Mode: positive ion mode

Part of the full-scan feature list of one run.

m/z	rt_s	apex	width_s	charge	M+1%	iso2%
100.082	960	1.0e1	8	-	-	-
411.921	960	3.0e0	8	-	-	-
536.156	961	3.5e1	15	1	49	-
153.126	961	1.2e1	17	-	-	-
199.173	961	9.3e0	12	-	-	-
113.963	961	9.1e0	6	-	-	-
247.883	961	6.1e0	6	-	-	-
377.338	961	5.1e0	8	-	-	-
102.089	962	3.7e1	64	-	-	-
483.403	962	1.5e1	7	-	-	-
140.995	962	1.4e1	15	-	-	-
193.161	962	6.1e0	9	-	-	-
112.511	962	5.1e0	7	-	-	-
186.978	964	1.3e1	10	-	-	-
297.086	964	6.5e0	7	-	-	-
540.457	964	6.1e0	10	-	-	-
128.027	964	6.1e0	13	-	-	-
658.505	965	1.9e1	10	-	-	-
146.979	965	1.6e1	18	-	-	-
200.165	965	1.3e1	9	-	-	-
512.418	965	8.1e0	6	-	-	-
466.395	965	7.1e0	13	-	-	-
626.194	965	5.1e0	8	-	-	-
271.271	966	3.1e1	20	-	-	-
149.022	966	1.7e1	20	-	-	-
142.990	966	1.0e1	6	-	-	-
380.325	966	8.1e0	9	-	-	-
440.350	967	1.7e1	10	-	-	-
421.343	967	5.1e0	10	-	-	-
100.957	967	4.2e0	12	-	-	-
136.019	968	1.4e1	17	-	-	-
396.323	968	1.3e1	7	-	-	-
285.300	968	1.1e1	9	-	-	-
392.288	968	1.0e1	8	-	-	-
685.192	968	6.1e0	8	-	-	-
279.224	968	5.1e0	11	-	-	-
469.392	968	4.1e0	8	-	-	-
171.146	969	2.5e1	21	-	-	-
145.951	969	1.7e1	13	-	-	-
438.372	969	1.5e1	11	-	-	-
236.166	970	1.6e1	24	-	-	-
172.989	970	1.1e1	9	-	-	-
114.091	970	6.1e0	12	-	-	-
333.296	970	6.1e0	11	-	-	-
286.909	970	5.1e0	9	-	-	-
102.127	971	2.0e1	24	-	-	-
139.989	971	1.1e1	10	-	-	-
143.960	972	3.7e1	27	-	-	-
243.883	973	3.5e1	6	-	-	-
282.275	973	1.9e1	4	-	-	-
335.276	973	1.3e1	12	-	-	-
352.316	973	1.2e1	7	-	-	-
170.096	974	3.2e1	23	-	-	-
528.415	974	1.0e1	7	-	-	-
512.397	974	5.1e0	8	-	-	-
199.176	975	8.1e0	5	-	-	-
124.087	975	7.6e0	11	-	-	-
406.926	975	7.1e0	5	-	-	-
281.053	975	4.5e0	7	-	-	-
391.276	976	2.9e1	14	-	-	-
245.876	976	1.8e1	7	-	-	-
408.348	976	8.1e0	12	-	-	-
270.276	976	7.1e0	7	-	-	-
117.064	976	7.1e0	11	-	-	-
122.082	976	5.1e0	8	-	-	-
350.308	976	5.1e0	6	-	-	-
536.162	977	2.0e1	9	-	-	-
184.988	977	1.3e1	7	-	-	-
427.384	977	1.1e1	6	-	-	-
352.309	977	9.1e0	10	-	-	-
454.363	977	6.1e0	14	-	-	-
611.172	977	6.1e0	5	-	-	-
276.197	977	3.0e0	7	-	-	-
103.131	978	7.1e0	10	-	-	-
629.187	979	2.6e1	8	-	-	-
538.156	979	1.1e1	6	-	-	-
394.342	979	6.1e0	10	-	-	-
487.379	979	5.1e0	7	-	-	-
112.111	979	2.1e0	8	-	-	-
170.095	980	2.8e1	17	-	-	-
103.959	980	2.4e1	11	-	-	-
142.094	980	1.7e1	27	-	-	-
482.402	980	1.6e1	11	-	-	-
484.378	980	1.4e1	11	-	-	-
282.271	980	1.3e1	6	-	-	-
103.090	980	1.1e1	11	-	-	-
406.942	980	3.0e0	9	-	-	-
236.166	981	1.3e1	13	-	-	-
291.250	981	1.2e1	9	-	-	-
101.012	981	9.3e0	14	-	-	-
408.916	981	9.1e0	5	-	-	-
205.081	981	4.1e0	13	-	-	-
114.958	981	3.0e0	10	-	-	-
396.324	983	1.2e1	13	-	-	-
102.005	983	3.0e0	8	-	-	-
758.203	984	3.0e0	12	-	-	-
243.880	985	4.1e1	16	-	-	-
106.904	985	1.4e1	14	-	-	-
384.339	985	1.2e1	11	-	-	-
182.964	985	1.2e1	13	-	-	-
